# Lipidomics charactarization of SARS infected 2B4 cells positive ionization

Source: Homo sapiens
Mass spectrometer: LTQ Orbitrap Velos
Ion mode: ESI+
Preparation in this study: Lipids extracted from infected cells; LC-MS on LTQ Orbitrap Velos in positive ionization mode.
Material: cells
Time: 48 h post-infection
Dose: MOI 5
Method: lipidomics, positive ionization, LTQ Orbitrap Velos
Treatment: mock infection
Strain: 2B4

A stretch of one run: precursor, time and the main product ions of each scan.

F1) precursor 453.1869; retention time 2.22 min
strong (>30%): 453.1861
weak (<5%): 102.1272 192.7750 210.1842 226.1955 241.7289 319.1092 369.1262 411.1666 412.9964 435.3290 439.3316

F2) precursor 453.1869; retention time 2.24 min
strong (>30%): 435.2750
medium (5-30%): 352.1656 355.2533 379.1060 393.1942 397.3139 409.2092 411.4629 417.2898 430.7726 434.3102 436.2289 444.0310 444.6518
weak (<5%): 226.1441 325.1887 425.2178 437.0427

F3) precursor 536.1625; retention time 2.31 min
strong (>30%): 149.0440 281.0496 299.0601 415.0341
medium (5-30%): 167.0545 221.0832 223.0626 239.0940 341.0161 344.9744 359.0264 520.9152

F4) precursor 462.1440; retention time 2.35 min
strong (>30%): 445.0700
medium (5-30%): 444.1447 453.0997
weak (<5%): 453.8453

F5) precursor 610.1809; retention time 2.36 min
strong (>30%): 285.0079 355.0675
medium (5-30%): 149.0441 221.0829 239.0932 281.0492 299.0598 344.9735 400.9825 415.0321 418.9921
weak (<5%): 91.0570 167.0539

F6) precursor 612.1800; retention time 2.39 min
strong (>30%): 355.0675 356.0676 357.0654
medium (5-30%): 149.0441 167.0546 221.0835 223.0806 239.0936 281.0499 283.0461 285.0084 286.0075 287.0056 299.0609 301.0556 402.9819 417.0315 420.9892

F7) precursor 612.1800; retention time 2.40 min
strong (>30%): 355.0080 356.0172 357.0223
medium (5-30%): 221.0948 283.0049 373.1078 579.1388 594.0973 595.1515 600.9664 603.2208
weak (<5%): 371.0952 427.4582 568.2175

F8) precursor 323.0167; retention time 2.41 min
strong (>30%): 323.0163
medium (5-30%): 304.0222
weak (<5%): 98.9837 175.0012 251.0323 295.0217 305.0253

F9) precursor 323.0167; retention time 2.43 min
strong (>30%): 305.2086
medium (5-30%): 191.1317 211.0515 225.0904 249.1870 261.1922 263.1797 267.1256 269.1745 277.0057 280.1046 281.2473 287.1622 288.0675 295.0412 304.1530 305.9681 313.9223

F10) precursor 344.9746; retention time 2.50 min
strong (>30%): 327.1136
medium (5-30%): 326.1493 328.1255 329.0169

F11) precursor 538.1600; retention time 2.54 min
strong (>30%): 149.0439 281.0498 283.0468 299.0601 300.0603 301.0573 346.9719 417.0315 521.9151
medium (5-30%): 151.0408 167.0545 221.0832 282.0502 344.9737 359.0245 361.0222 460.9478 522.9131

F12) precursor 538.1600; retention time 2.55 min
strong (>30%): 505.0443 521.0853
medium (5-30%): 280.9765 282.9966 520.1385
weak (<5%): 538.1680

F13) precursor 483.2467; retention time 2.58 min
strong (>30%): 415.1669 465.0444 466.1222
medium (5-30%): 199.0487 227.0537 421.1826 423.1642 439.0808 440.0158 447.0714 447.9140 455.0732 460.7629 474.2022 474.8109
weak (<5%): 427.3693 437.0483 441.3760

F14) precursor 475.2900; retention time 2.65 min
strong (>30%): 419.1909
medium (5-30%): 363.1784 415.1869 416.2872 457.2485 458.0865

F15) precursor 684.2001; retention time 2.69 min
strong (>30%): 149.0441 221.0833 225.0419 285.0084 341.0166 359.0265
medium (5-30%): 91.0570 167.0550 239.0933 281.0484 299.0598 324.9827 355.0672 386.7726 400.9824 486.4679
weak (<5%): 201.7928 282.8954

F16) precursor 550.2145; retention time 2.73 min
strong (>30%): 221.0469 533.1544
medium (5-30%): 295.0519 369.0874 443.0583 506.2567 532.2238 541.5374
weak (<5%): 517.0786

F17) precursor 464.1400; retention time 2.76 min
strong (>30%): 171.1360 230.1078 257.7742 291.9129 300.7057 347.2766 371.0016 397.2124 404.9361 429.0428 445.9977

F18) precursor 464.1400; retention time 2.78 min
strong (>30%): 446.2340 447.1268
medium (5-30%): 391.4147 420.1188 429.3030 450.1364 455.0651 456.0326
weak (<5%): 421.0735 428.2127 436.1505

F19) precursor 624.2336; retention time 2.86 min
strong (>30%): 149.0440 221.0831 225.0417 239.0937 299.0595
medium (5-30%): 167.0545 187.0659 227.0194 281.0485 293.6959 295.1006 326.9634 371.2021 406.1183 418.7745 479.4980 503.0853 549.1458

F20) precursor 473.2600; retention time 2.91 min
strong (>30%): 455.2318 456.3236 463.6631 464.8072
medium (5-30%): 397.3722 400.3464 413.1353 417.2408 428.3905 429.2565 430.1166 431.1404 431.7951 437.2545 438.2657 451.1965 452.9468 461.5571

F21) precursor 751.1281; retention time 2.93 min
strong (>30%): 716.1098 733.1111 734.1361
medium (5-30%): 566.4487 653.5920 707.3675 739.6089 741.8784 742.8130
weak (<5%): 693.6213 708.9667 717.0016

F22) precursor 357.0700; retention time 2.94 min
strong (>30%): 287.0052 357.0647
medium (5-30%): 91.0571 108.0440 270.9741 285.0080 286.0084

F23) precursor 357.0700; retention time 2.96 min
strong (>30%): 268.9832 339.1488
medium (5-30%): 245.1382 267.1884 268.0456 283.2211 285.1004 286.8625 295.1667 303.1598 313.0447 315.1333 327.1113 329.1496 340.0602 340.9507 347.8371 348.7498

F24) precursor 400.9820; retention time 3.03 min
strong (>30%): 300.2364 383.1805
medium (5-30%): 199.1069 201.0974 213.0744 283.1709 299.1522 301.1821 357.1401 365.1770 373.0307 378.9355 382.2919 384.1576 385.9314 392.0082 392.8021 397.0740

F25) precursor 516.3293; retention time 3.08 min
strong (>30%): 481.2444 498.3046 499.2078 507.2703
medium (5-30%): 388.1944 430.7346 454.3586 455.4287 456.2353 460.2693 473.3833 474.0891 481.9664 485.9912 488.3030 493.8141 500.3229 508.0186

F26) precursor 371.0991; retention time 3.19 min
strong (>30%): 285.0080 355.0674
medium (5-30%): 91.0570 268.2626 268.9769 371.0964
weak (<5%): 149.0440 266.9983 299.0604

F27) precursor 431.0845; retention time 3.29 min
strong (>30%): 318.8958 320.8995 342.9915 413.1292
medium (5-30%): 158.9717 208.9277 210.9745 311.3622 341.0048 342.0081 412.2985 414.1159
weak (<5%): 361.0021 387.2370 421.5032

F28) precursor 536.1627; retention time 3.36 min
strong (>30%): 149.0440 281.0496 299.0600 415.0340
medium (5-30%): 167.0544 221.0831 223.0622 239.0935 341.0157 344.9742 359.0264 520.9150

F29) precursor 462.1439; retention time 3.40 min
strong (>30%): 445.0895
medium (5-30%): 444.1721 452.9203

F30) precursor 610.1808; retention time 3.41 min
strong (>30%): 285.0081 355.0680
medium (5-30%): 149.0442 221.0831 239.0935 281.0499 299.0603 344.9755 400.9822 415.0340 418.9932

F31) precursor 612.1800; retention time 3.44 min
strong (>30%): 285.0082 355.0679 356.0679 357.0655
medium (5-30%): 149.0441 221.0825 222.0828 223.0799 239.0929 281.0491 286.0076 287.0054 299.0602 300.0591 301.0565 402.9806 417.0309 420.9919

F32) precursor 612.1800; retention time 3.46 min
strong (>30%): 355.0534 356.0417 357.0484
medium (5-30%): 373.0587 579.1697 594.2961 595.1868 600.8617
weak (<5%): 281.0242

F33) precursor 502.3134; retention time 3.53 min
strong (>30%): 361.2814 484.2245 485.3558
medium (5-30%): 281.0736 415.1876 417.7861 458.3017 459.2353 465.9374 467.0241 493.3820 494.2750
weak (<5%): 437.7674 479.8780 481.9146

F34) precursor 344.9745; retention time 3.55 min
strong (>30%): 327.0752
medium (5-30%): 326.1709 328.1016 329.0043

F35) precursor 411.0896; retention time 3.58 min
strong (>30%): 393.1733 394.2448
medium (5-30%): 275.0091 297.2574 305.1979 349.2430 350.9839 355.2487 365.0641 367.1276 369.1880 375.3072 383.2588 401.8727 402.7624
weak (<5%): 195.0959 271.1714 381.2595

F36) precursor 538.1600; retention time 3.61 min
strong (>30%): 505.1205 521.1405
medium (5-30%): 281.0331 282.9958 520.2914
weak (<5%): 282.0338

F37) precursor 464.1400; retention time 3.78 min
strong (>30%): 446.0760 447.0714
medium (5-30%): 378.8486 403.8586 429.2174 453.1685 455.1804 455.8221 458.0355
weak (<5%): 348.2975 430.9497

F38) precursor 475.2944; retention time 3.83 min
strong (>30%): 419.2091 457.2962 466.2978
medium (5-30%): 342.8960 363.2328 389.9534 390.8669 415.1487 416.3250 431.2163 452.9201 458.2016 467.2196 475.2950
weak (<5%): 339.7945 401.0665 413.0801 448.1949

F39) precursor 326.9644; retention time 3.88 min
strong (>30%): 133.0094 177.0529 221.0749 239.1151 309.1411
medium (5-30%): 89.0562 250.9604 265.1306 283.1448

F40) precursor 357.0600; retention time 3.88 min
strong (>30%): 287.0052 357.0649
medium (5-30%): 91.0569 98.9259 108.0436 270.9720 284.0136 285.0065 286.0093 341.1883

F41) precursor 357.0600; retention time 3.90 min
strong (>30%): 269.0237 339.1447 340.1458 347.8554
medium (5-30%): 245.1915 267.1169 283.1498 287.0809 295.1890 311.3581 313.2506 321.1833 329.0986 334.9406 337.9780 341.0816 348.7681 357.0646

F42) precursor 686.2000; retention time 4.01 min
strong (>30%): 429.1549 430.0655 431.1282
medium (5-30%): 340.9687 343.0349 355.0904 356.0501 357.0489 668.2684 669.2827 674.5305 677.2523 677.9716 686.1912
weak (<5%): 650.3565 651.4299

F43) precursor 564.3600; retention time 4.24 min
strong (>30%): 133.0852
medium (5-30%): 177.1113
weak (<5%): 131.0695

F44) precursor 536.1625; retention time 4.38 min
strong (>30%): 149.0441 281.0497 299.0602 415.0341
medium (5-30%): 167.0546 221.0832 223.0623 239.0935 341.0161 344.9745 359.0267

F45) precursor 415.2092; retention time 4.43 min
strong (>30%): 119.0413
medium (5-30%): 126.9815 133.0145 177.0481 277.0382 295.0765 327.0418 371.1921 397.1985 406.4133
weak (<5%): 221.0709 309.1696 398.2525

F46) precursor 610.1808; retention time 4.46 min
strong (>30%): 285.0079 355.0677
medium (5-30%): 149.0440 221.0830 239.0934 281.0497 299.0600 344.9748 400.9823 415.0342 418.9925
weak (<5%): 167.0546

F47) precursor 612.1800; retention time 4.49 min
strong (>30%): 355.0678 356.0682 357.0654
medium (5-30%): 149.0441 221.0835 222.0840 223.0788 239.0929 281.0494 283.0478 285.0081 286.0078 287.0053 299.0610 301.0567 402.9794 417.0302 420.9905

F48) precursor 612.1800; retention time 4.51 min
strong (>30%): 355.0446 356.0402 357.0309
medium (5-30%): 373.1644 579.2486 594.2267 595.1777 603.1359
weak (<5%): 283.0999

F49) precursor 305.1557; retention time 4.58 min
strong (>30%): 213.1617 287.0907
medium (5-30%): 122.1606 153.0797 208.0778 231.0798 256.2201 259.1732 277.2555 288.0555 296.1190 296.7224
weak (<5%): 198.9957

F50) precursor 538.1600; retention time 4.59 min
strong (>30%): 149.0441 167.0545 281.0496 283.0465 299.0601 300.0605 301.0573 346.9720
medium (5-30%): 150.0432 151.0408 221.0835 282.0497 344.9738 361.0238 417.0312 460.9488 521.9153 522.9146

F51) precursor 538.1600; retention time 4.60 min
strong (>30%): 505.0682 521.1106
medium (5-30%): 280.9840 282.9674 520.0859
weak (<5%): 281.9823

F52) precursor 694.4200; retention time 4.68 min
strong (>30%): 677.4619 685.9850
medium (5-30%): 676.4302
weak (<5%): 634.3617

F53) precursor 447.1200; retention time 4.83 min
strong (>30%): 431.0974
medium (5-30%): 429.2384 430.3721 438.3771
weak (<5%): 417.2857

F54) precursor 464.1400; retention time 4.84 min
strong (>30%): 180.8930 184.0725 322.8251 404.9369
medium (5-30%): 121.8769 162.0571 170.1206 200.8938 239.7939 306.0837 313.7235 329.0909 356.0834 422.2026 446.0048

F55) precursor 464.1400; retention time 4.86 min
strong (>30%): 446.1653 447.1337 452.7153
medium (5-30%): 184.0156 404.2760 405.4411 420.2231 428.2491 429.1874 455.2943 458.3242
weak (<5%): 339.2106 371.2864 418.2330 434.2407

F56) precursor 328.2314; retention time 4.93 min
strong (>30%): 311.1812
medium (5-30%): 133.0167 134.0393 177.1571 178.1160 222.0693 240.2438 250.9713 252.0472 253.0262 266.2233 284.1110 293.1694 310.1557
weak (<5%): 89.0558

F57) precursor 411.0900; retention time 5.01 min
strong (>30%): 393.1356 402.3295
medium (5-30%): 133.0324 199.0705 261.1839 305.1445 323.2146 349.1944 351.1382 365.2111 367.0989 369.1622 375.2264 381.0073 388.3625 394.2262 397.1753 405.3886

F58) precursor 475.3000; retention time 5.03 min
strong (>30%): 419.2008
medium (5-30%): 363.1291 457.2137 458.2658 466.3760
weak (<5%): 445.1744

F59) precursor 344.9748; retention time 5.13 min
strong (>30%): 327.1126 328.1465
medium (5-30%): 257.7475 317.8416 326.1519 328.9426
weak (<5%): 301.0923

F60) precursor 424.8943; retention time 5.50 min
strong (>30%): 158.8871 407.1183
medium (5-30%): 310.9978 330.8279 383.8856 406.1091 408.1356 416.3258

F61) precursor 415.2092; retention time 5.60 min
strong (>30%): 119.0341
medium (5-30%): 126.9797 132.9709 277.0750 295.0805 397.1747 398.0926 406.1081 406.7869

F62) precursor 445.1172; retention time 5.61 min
strong (>30%): 149.0441 158.9631 341.0158 359.0266 398.8540
medium (5-30%): 91.0571 133.0641 133.0851 167.0550 225.0419 233.9394 251.9497 292.8892 304.8672 324.9866 327.8838 345.9366 380.8431

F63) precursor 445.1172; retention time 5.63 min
strong (>30%): 429.0246
medium (5-30%): 158.9275 340.9769 403.8498 427.2388 436.8502

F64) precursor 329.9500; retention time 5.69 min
strong (>30%): 96.9949 98.9839 149.0620 163.0714 294.9915 312.0171 312.1086
medium (5-30%): 97.1007 214.0152 269.9800 270.9589 291.9833 305.2449 311.0383 311.9415

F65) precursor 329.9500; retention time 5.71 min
strong (>30%): 288.8550 312.0721
medium (5-30%): 253.9928 286.1636 307.0789 311.3013 313.0302 320.7474
weak (<5%): 252.0165 295.0111

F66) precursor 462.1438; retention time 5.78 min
strong (>30%): 119.0847 291.9374 362.9072 386.8751 402.9607 404.9417 444.0225
medium (5-30%): 115.9638 120.0885 187.9454 205.9557 229.9553 268.9229 292.8882 309.9489 337.2510 368.8611 385.9242

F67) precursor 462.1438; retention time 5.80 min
strong (>30%): 444.0514 445.0257
medium (5-30%): 337.2704 347.9821 367.8772 368.9275 402.9788 420.8885 427.1819 432.1375 439.0103 445.7460
weak (<5%): 119.0495 385.8820

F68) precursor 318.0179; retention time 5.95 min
strong (>30%): 300.2373
medium (5-30%): 151.1095 221.1484 277.0584 301.1104
weak (<5%): 204.0122

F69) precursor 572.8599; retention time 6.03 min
strong (>30%): 459.0890 478.8437 531.7786 554.5177 555.2344 555.9567
medium (5-30%): 510.3758 511.2304 513.1714 528.3339 529.2305 530.1585 537.1968 538.2897 543.4282 556.7814 558.5209 563.5487

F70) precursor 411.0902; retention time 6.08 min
strong (>30%): 297.0174 393.1443 393.9100
medium (5-30%): 273.2449 295.0123 317.1947 317.9709 334.9942 365.1039 369.1411 369.9718 375.0929 376.2338 383.2408 388.9276 392.2465 401.9569 402.8250

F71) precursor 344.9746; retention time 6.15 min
strong (>30%): 327.0812
medium (5-30%): 250.8278 299.1686 301.1758 326.1199 328.0922 328.9435
weak (<5%): 155.0869 173.0440 285.1908 309.2234

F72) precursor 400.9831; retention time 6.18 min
strong (>30%): 383.1494 384.0850
medium (5-30%): 287.1250 300.1545 301.2243 306.9381 327.1651 328.1905 329.1462 341.0935 345.2706 355.2465 357.2934 359.9665 365.1865 371.1338 382.3368 385.9134

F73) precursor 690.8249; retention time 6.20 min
strong (>30%): 596.8610 655.4784 672.5065 673.2841
medium (5-30%): 158.9626 215.1259 506.2860 554.7099 577.0611 634.3384 647.4359 649.9246 662.0793 669.1492 671.1945 673.9533 674.6047 681.8882

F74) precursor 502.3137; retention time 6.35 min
strong (>30%): 460.8789 461.8672 484.1761 485.1729 493.9150
medium (5-30%): 361.2937 388.1857 389.0968 415.1799 442.0096 458.2005 460.1966 467.1071 472.3994 478.9227 479.8847 485.8937 493.1023
